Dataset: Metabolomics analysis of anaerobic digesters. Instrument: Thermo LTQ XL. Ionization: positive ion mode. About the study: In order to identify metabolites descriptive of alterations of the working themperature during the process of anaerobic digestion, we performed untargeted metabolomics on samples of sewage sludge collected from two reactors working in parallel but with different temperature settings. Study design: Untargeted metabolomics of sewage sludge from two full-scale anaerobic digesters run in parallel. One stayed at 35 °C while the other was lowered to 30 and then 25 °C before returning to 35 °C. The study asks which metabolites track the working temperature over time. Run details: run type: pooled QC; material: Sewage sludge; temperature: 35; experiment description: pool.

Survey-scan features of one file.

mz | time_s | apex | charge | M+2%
347.031 | 632 | 3.6e5 | 1 | 8
452.636 | 632 | 4.3e4 | - | -
450.649 | 632 | 3.4e4 | - | -
346.052 | 632 | 3.2e4 | - | -
62.981 | 632 | 1.8e4 | - | -
507.328 | 632 | 1.6e4 | - | -
140.068 | 632 | 1.1e5 | - | -
369.014 | 632 | 1.1e5 | - | -
391.103 | 632 | 1.9e4 | - | -
146.093 | 632 | 1.7e4 | - | -
392.095 | 632 | 1.5e4 | - | -
287.117 | 633 | 6.4e4 | - | -
332.074 | 633 | 3.9e4 | - | -
122.964 | 633 | 1.9e4 | - | -
164.947 | 633 | 1.8e4 | - | -
121.974 | 633 | 1.7e4 | - | -
106.971 | 633 | 1.6e4 | - | -
173.788 | 633 | 1.3e4 | - | -
239.100 | 634 | 4.5e4 | - | -
261.081 | 634 | 3.2e4 | - | -
426.987 | 634 | 3.0e4 | - | -
533.019 | 634 | 2.6e4 | - | -
413.085 | 634 | 2.1e4 | - | -
80.948 | 635 | 9.9e4 | - | -
82.026 | 635 | 8.6e4 | - | -
105.023 | 636 | 1.2e5 | - | -
299.044 | 636 | 5.1e4 | - | -
451.016 | 636 | 4.8e4 | - | -
277.061 | 636 | 4.1e4 | - | -
381.047 | 636 | 2.3e4 | - | -
477.204 | 636 | 2.2e4 | - | -
61.310 | 636 | 2.1e4 | - | -
521.167 | 637 | 3.6e4 | - | -
529.078 | 638 | 1.5e5 | - | -
64.012 | 638 | 2.9e4 | - | -
298.025 | 638 | 1.9e4 | - | -
611.082 | 639 | 1.1e5 | - | -
499.186 | 639 | 5.0e4 | - | -
543.150 | 639 | 3.4e4 | - | -
447.076 | 639 | 3.6e5 | 1 | -
105.023 | 639 | 1.3e5 | - | -
269.126 | 639 | 4.1e4 | - | -
65.012 | 639 | 4.1e4 | - | -
171.149 | 639 | 2.9e4 | - | -
625.154 | 639 | 2.9e4 | - | -
82.026 | 640 | 1.1e5 | - | -
261.093 | 640 | 5.6e4 | - | -
268.983 | 640 | 5.2e4 | - | -
186.975 | 640 | 3.4e4 | - | -
268.975 | 640 | 3.2e4 | - | -
283.048 | 640 | 2.2e4 | - | -
271.002 | 641 | 9.2e4 | - | -
693.087 | 641 | 4.5e4 | - | -
530.081 | 641 | 2.4e4 | - | -
186.991 | 642 | 1.8e5 | - | -
186.998 | 643 | 2.5e5 | - | -
269.004 | 643 | 1.4e5 | - | -
268.991 | 643 | 1.3e5 | - | -
351.010 | 643 | 3.6e4 | - | -
165.009 | 643 | 3.1e4 | - | -
308.088 | 644 | 2.4e4 | - | -
105.023 | 645 | 1.5e5 | - | -
104.983 | 645 | 5.9e4 | - | -
269.012 | 645 | 5.1e4 | - | -
269.019 | 645 | 3.2e4 | - | -
82.945 | 645 | 2.6e4 | - | -
268.954 | 645 | 1.8e4 | - | -
447.077 | 645 | 1.6e5 | - | -
516.010 | 645 | 9.8e4 | - | -
268.870 | 645 | 3.4e4 | - | -
164.029 | 645 | 2.2e4 | - | -
194.519 | 645 | 2.0e4 | - | -
187.003 | 646 | 8.7e4 | - | -
268.985 | 646 | 5.9e4 | - | -
186.984 | 646 | 5.1e4 | - | -
598.014 | 646 | 4.7e4 | - | -
254.983 | 646 | 2.2e4 | - | -
134.019 | 646 | 1.5e4 | - | -
105.242 | 646 | 1.4e4 | - | -
105.008 | 647 | 4.7e4 | - | -
353.005 | 647 | 3.7e4 | - | -
105.007 | 647 | 2.9e4 | - | -
186.978 | 647 | 2.5e4 | - | -
104.970 | 647 | 2.2e4 | - | -
105.015 | 647 | 2.0e4 | - | -
93.809 | 647 | 1.6e4 | - | -
679.015 | 648 | 1.1e5 | 1 | -
104.987 | 649 | 9.6e4 | - | -
186.982 | 649 | 5.1e4 | - | -
187.009 | 649 | 3.9e4 | - | -
325.073 | 649 | 3.5e4 | - | -
104.967 | 649 | 1.7e4 | - | -
269.006 | 650 | 1.1e5 | - | -
188.999 | 650 | 8.5e4 | - | -
761.018 | 650 | 4.8e4 | - | -
246.951 | 650 | 3.8e4 | - | -
82.945 | 650 | 2.3e4 | - | -
162.950 | 652 | 6.1e4 | - | -
268.987 | 652 | 5.3e4 | - | -
285.065 | 652 | 2.7e4 | - | -
66.148 | 652 | 2.4e4 | - | -
584.984 | 652 | 1.9e4 | - | -
75.086 | 652 | 1.1e4 | - | -
186.959 | 652 | 3.1e4 | - | -
351.011 | 652 | 2.5e4 | - | -
187.001 | 653 | 1.4e5 | - | -
187.005 | 653 | 5.1e4 | - | -
268.979 | 653 | 3.9e4 | - | -
597.010 | 654 | 2.5e5 | - | -
268.992 | 654 | 9.9e4 | - | -
331.081 | 654 | 5.9e4 | - | -
408.960 | 654 | 3.5e4 | - | -
167.017 | 654 | 1.9e4 | - | -
106.971 | 654 | 1.9e4 | - | -
62.981 | 655 | 2.7e4 | - | -
187.007 | 656 | 3.6e4 | - | -
594.202 | 656 | 3.1e4 | - | -
268.097 | 656 | 2.2e4 | - | -
104.976 | 657 | 6.0e4 | - | -
105.003 | 657 | 2.8e4 | - | -
204.967 | 657 | 2.0e4 | - | -
104.973 | 657 | 1.8e4 | - | -
142.938 | 658 | 2.2e5 | - | -
246.923 | 658 | 1.2e5 | - | -
328.927 | 658 | 1.2e5 | - | -
244.954 | 658 | 1.1e5 | - | -
269.007 | 658 | 8.2e4 | - | -
492.932 | 658 | 4.4e4 | - | -
82.945 | 658 | 3.9e4 | - | -
350.994 | 658 | 3.5e4 | - | -
574.936 | 658 | 2.9e4 | - | -
268.974 | 658 | 2.6e4 | - | -
463.303 | 658 | 2.5e4 | - | -
508.990 | 658 | 2.3e4 | - | -
658.090 | 658 | 2.1e4 | - | -
517.011 | 658 | 1.8e4 | - | -
410.930 | 658 | 5.4e4 | - | -
448.977 | 658 | 4.2e4 | - | -
308.103 | 658 | 2.3e4 | - | -
656.939 | 658 | 1.3e4 | - | -
187.032 | 659 | 3.2e4 | - | -
374.963 | 659 | 2.9e4 | - | -
414.077 | 659 | 2.2e4 | - | -
164.947 | 659 | 2.0e4 | - | -
105.007 | 660 | 5.6e4 | - | -
576.086 | 660 | 4.3e4 | - | -
66.148 | 660 | 2.5e4 | - | -
187.009 | 660 | 2.5e4 | - | -
134.117 | 660 | 1.9e4 | - | -
287.116 | 661 | 7.6e4 | - | -
331.081 | 661 | 6.5e4 | - | -
164.029 | 661 | 3.2e4 | - | -
61.310 | 661 | 2.7e4 | - | -
187.011 | 661 | 2.4e4 | - | -
105.012 | 661 | 1.9e4 | - | -
192.141 | 661 | 1.9e4 | - | -
121.974 | 661 | 1.9e4 | - | -
105.242 | 661 | 1.7e4 | - | -
104.974 | 661 | 1.5e4 | - | -
104.976 | 662 | 7.4e4 | - | -
187.005 | 662 | 4.7e4 | - | -
375.251 | 662 | 2.1e4 | - | -
310.099 | 662 | 1.9e4 | - | -
286.970 | 662 | 1.5e4 | - | -
258.131 | 663 | 6.5e4 | - | -
130.159 | 663 | 3.1e4 | - | -
451.150 | 663 | 2.7e4 | - | -
186.992 | 665 | 1.3e5 | - | -
186.992 | 666 | 1.3e5 | - | -
287.116 | 667 | 8.5e4 | - | -
105.007 | 668 | 7.1e4 | - | -
268.991 | 668 | 6.3e4 | - | -
326.957 | 668 | 3.8e4 | - | -
326.067 | 668 | 3.3e4 | - | -
463.302 | 668 | 2.2e4 | - | -
268.935 | 668 | 1.5e4 | - | -
80.948 | 669 | 1.2e5 | - | -
165.113 | 669 | 2.1e4 | - | -
88.075 | 670 | 4.5e4 | - | -
597.172 | 670 | 3.1e4 | - | -
594.204 | 670 | 2.6e4 | - | -
156.042 | 670 | 1.3e4 | - | -
530.980 | 671 | 3.4e4 | - | -
344.984 | 672 | 8.5e4 | - | -
292.959 | 672 | 4.4e4 | - | -
286.118 | 672 | 4.2e4 | - | -
82.945 | 672 | 4.0e4 | - | -
308.089 | 672 | 2.9e4 | - | -
451.150 | 672 | 2.8e4 | - | -
269.013 | 672 | 2.2e4 | - | -
495.087 | 672 | 2.0e4 | - | -
203.972 | 674 | 2.1e4 | - | -
269.062 | 674 | 1.4e4 | - | -
287.116 | 675 | 9.1e4 | - | -
226.988 | 675 | 6.0e4 | - | -
453.082 | 675 | 2.4e4 | - | -
426.987 | 676 | 3.5e4 | - | -
595.198 | 676 | 2.8e4 | - | -
106.971 | 676 | 2.3e4 | - | -
93.809 | 676 | 1.8e4 | - | -
258.131 | 676 | 1.8e4 | - | -
371.079 | 676 | 1.5e4 | - | -
104.998 | 677 | 6.7e4 | - | -
325.073 | 677 | 4.1e4 | - | -
88.075 | 677 | 3.7e4 | - | -
452.637 | 677 | 3.1e4 | 2 | -
443.629 | 677 | 1.9e4 | - | -
524.623 | 677 | 1.8e4 | - | -
105.005 | 677 | 1.7e4 | - | -
390.099 | 678 | 2.4e5 | - | -
104.961 | 678 | 6.5e4 | - | -
122.964 | 678 | 3.8e4 | - | -
165.113 | 678 | 2.9e4 | - | -
658.091 | 678 | 2.4e4 | - | -
106.996 | 678 | 2.2e4 | - | -
494.083 | 679 | 1.1e5 | - | -
269.005 | 679 | 4.4e4 | - | -
82.945 | 679 | 3.3e4 | - | -
413.084 | 679 | 2.7e4 | - | -
310.099 | 679 | 2.5e4 | - | -
679.015 | 679 | 1.6e4 | - | -
450.649 | 679 | 7.2e4 | - | -
173.788 | 679 | 2.0e4 | - | -
147.022 | 679 | 1.8e4 | - | -
287.116 | 680 | 1.1e5 | - | -
308.105 | 680 | 2.3e4 | - | -
299.043 | 683 | 1.5e4 | - | -
412.081 | 684 | 2.4e5 | - | -
64.016 | 684 | 1.3e5 | - | -
268.102 | 684 | 2.0e4 | - | -
330.062 | 685 | 2.3e4 | - | -
121.974 | 685 | 1.7e4 | - | -
169.064 | 685 | 1.4e4 | - | -
204.141 | 685 | 1.3e4 | - | -
539.255 | 685 | 1.3e4 | - | -
114.091 | 685 | 1.2e4 | - | -
463.625 | 685 | 3.5e4 | - | -
463.303 | 685 | 3.2e4 | - | -
580.257 | 685 | 1.9e4 | - | -
106.086 | 685 | 1.4e4 | - | -
170.128 | 685 | 1.2e4 | - | -
612.984 | 685 | 1.1e4 | - | -
375.250 | 686 | 2.2e4 | - | -
483.622 | 687 | 3.1e4 | - | -
453.136 | 687 | 2.3e4 | - | -
386.073 | 687 | 1.5e4 | - | -
364.092 | 687 | 1.4e4 | - | -
262.981 | 688 | 1.0e5 | - | -
464.126 | 688 | 2.3e4 | - | -
186.988 | 688 | 1.9e4 | - | -
186.977 | 688 | 1.4e4 | - | -
308.103 | 689 | 3.5e4 | - | -
308.088 | 689 | 3.4e4 | - | -
120.964 | 689 | 2.6e4 | - | -
471.612 | 689 | 2.2e4 | - | -
414.077 | 689 | 1.8e4 | - | -
366.975 | 690 | 1.4e5 | - | -
325.072 | 690 | 5.9e4 | - | -
74.096 | 690 | 4.3e4 | - | -
391.102 | 690 | 2.7e4 | - | -
101.071 | 690 | 2.0e4 | - | -
331.075 | 690 | 1.7e4 | - | -
99.360 | 690 | 1.2e4 | - | -
615.184 | 691 | 3.7e4 | - | -
260.928 | 691 | 3.4e4 | - | -
198.185 | 691 | 2.1e4 | - | -
277.061 | 691 | 2.0e4 | - | -
311.095 | 691 | 1.8e4 | - | -
453.631 | 691 | 1.6e4 | - | -
62.981 | 691 | 1.6e4 | - | -
106.045 | 691 | 1.1e4 | - | -
128.953 | 692 | 4.1e4 | - | -
268.097 | 692 | 3.7e4 | - | -
371.079 | 692 | 2.8e4 | - | -
610.178 | 692 | 1.0e4 | - | -
120.927 | 692 | 9.6e3 | - | -
203.972 | 693 | 2.7e4 | - | -
164.947 | 693 | 1.9e4 | - | -
192.024 | 693 | 1.7e4 | - | -
118.086 | 693 | 1.5e4 | - | -
443.628 | 693 | 1.2e4 | - | -
148.060 | 694 | 4.0e4 | - | -
452.635 | 694 | 3.9e4 | - | -
483.622 | 694 | 2.3e4 | - | -
176.102 | 694 | 1.6e4 | - | -
342.931 | 694 | 1.4e4 | - | -
287.116 | 695 | 1.5e5 | - | -
463.626 | 695 | 2.8e4 | - | -
464.623 | 695 | 1.7e4 | - | -
448.978 | 696 | 6.1e4 | - | -
332.074 | 696 | 3.9e4 | - | -
285.975 | 696 | 3.6e4 | - | -
104.108 | 696 | 3.4e4 | - | -
286.106 | 696 | 2.6e4 | - | -
382.949 | 696 | 2.3e4 | - | -
491.609 | 696 | 1.8e4 | - | -
368.974 | 696 | 1.6e4 | - | -
308.933 | 696 | 1.6e4 | - | -
362.025 | 696 | 1.2e4 | - | -
459.137 | 696 | 1.1e4 | - | -
464.951 | 697 | 1.3e4 | - | -
286.970 | 698 | 3.2e4 | - | -
64.001 | 698 | 2.8e4 | - | -
597.173 | 698 | 2.6e4 | - | -
62.981 | 698 | 1.9e4 | - | -
238.045 | 699 | 1.3e4 | - | -
408.960 | 699 | 8.9e3 | - | -
325.073 | 700 | 8.3e4 | - | -
406.072 | 700 | 5.7e4 | - | -
204.967 | 700 | 4.6e4 | - | -
308.089 | 700 | 4.1e4 | - | -
510.057 | 700 | 2.2e4 | - | -
324.076 | 700 | 2.0e4 | - | -
216.063 | 700 | 1.7e4 | - | -
98.919 | 700 | 1.4e4 | - | -
346.051 | 700 | 9.7e4 | - | -
300.946 | 700 | 6.4e4 | - | -
326.065 | 700 | 5.5e4 | - | -
331.081 | 700 | 4.4e4 | - | -
428.055 | 700 | 4.2e4 | - | -
156.042 | 700 | 2.4e4 | - | -
121.974 | 700 | 2.1e4 | - | -
451.615 | 700 | 2.0e4 | - | -
286.123 | 700 | 1.6e4 | - | -
479.276 | 701 | 2.3e4 | - | -
106.971 | 701 | 1.9e4 | - | -
242.962 | 701 | 1.7e4 | - | -
246.951 | 701 | 1.4e4 | - | -
330.059 | 701 | 1.2e4 | - | -
218.943 | 702 | 9.4e4 | - | -
326.068 | 702 | 8.5e4 | - | -
310.099 | 702 | 3.0e4 | - | -
495.086 | 702 | 1.6e4 | - | -
609.175 | 703 | 5.8e4 | - | -
463.628 | 703 | 2.5e4 | - | -
451.647 | 703 | 1.1e4 | - | -
96.921 | 704 | 4.1e4 | - | -
105.007 | 704 | 1.1e4 | - | -
324.062 | 705 | 2.2e4 | - | -
123.092 | 706 | 3.4e4 | - | -
302.944 | 706 | 1.6e4 | - | -
93.809 | 706 | 8.4e3 | - | -
594.204 | 707 | 4.3e4 | - | -
74.096 | 707 | 3.9e4 | - | -
452.635 | 707 | 3.5e4 | - | -
595.197 | 707 | 2.9e4 | - | -
471.612 | 707 | 1.7e4 | - | -
367.979 | 707 | 1.3e4 | - | -
78.955 | 707 | 1.3e4 | - | -
180.987 | 707 | 5.6e4 | - | -
82.026 | 707 | 4.0e4 | - | -
138.938 | 707 | 2.7e4 | - | -
611.172 | 708 | 1.5e4 | - | -
164.920 | 708 | 1.1e4 | - | -
442.961 | 708 | 1.0e4 | - | -
122.964 | 709 | 7.7e4 | - | -
403.049 | 709 | 9.8e3 | - | -
73.707 | 709 | 9.7e3 | - | -
239.043 | 710 | 3.8e4 | - | -
186.999 | 710 | 3.4e4 | - | -
233.035 | 710 | 3.2e4 | - | -
105.007 | 710 | 1.6e4 | - | -
105.001 | 710 | 9.8e3 | - | -
195.079 | 711 | 2.6e5 | 1 | 4
217.061 | 711 | 1.2e5 | - | -
144.927 | 711 | 1.9e4 | - | -
255.017 | 711 | 1.5e4 | - | -
158.012 | 711 | 9.3e3 | - | -
104.976 | 712 | 2.1e4 | - | -
292.959 | 712 | 1.8e4 | - | -
222.152 | 712 | 1.4e4 | - | -
226.988 | 714 | 1.5e4 | - | -
523.302 | 714 | 1.4e4 | - | -
212.106 | 714 | 2.9e4 | - | -
82.945 | 714 | 1.9e4 | - | -
188.999 | 714 | 1.2e4 | - | -
120.927 | 714 | 1.0e4 | - | -
392.096 | 714 | 9.3e3 | - | -
464.953 | 714 | 9.0e3 | - | -
200.023 | 715 | 1.8e5 | - | -
76.075 | 715 | 2.1e4 | - | -
98.918 | 716 | 1.8e4 | - | -
345.170 | 716 | 9.3e3 | - | -
114.091 | 717 | 1.1e4 | - | -
217.104 | 718 | 1.2e4 | - | -
203.972 | 719 | 1.8e4 | - | -
104.976 | 719 | 1.6e4 | - | -
165.113 | 720 | 4.1e4 | - | -
286.107 | 720 | 3.1e4 | - | -
105.007 | 720 | 1.7e4 | - | -
435.250 | 720 | 1.6e4 | - | -
82.026 | 721 | 4.0e4 | - | -
360.958 | 721 | 3.3e4 | - | -
246.951 | 721 | 1.0e4 | - | -
277.061 | 721 | 1.5e4 | - | -
146.093 | 721 | 1.1e4 | - | -
286.120 | 722 | 3.6e4 | - | -
76.075 | 722 | 2.7e4 | - | -
279.159 | 722 | 1.3e4 | - | -
178.924 | 722 | 1.3e4 | - | -
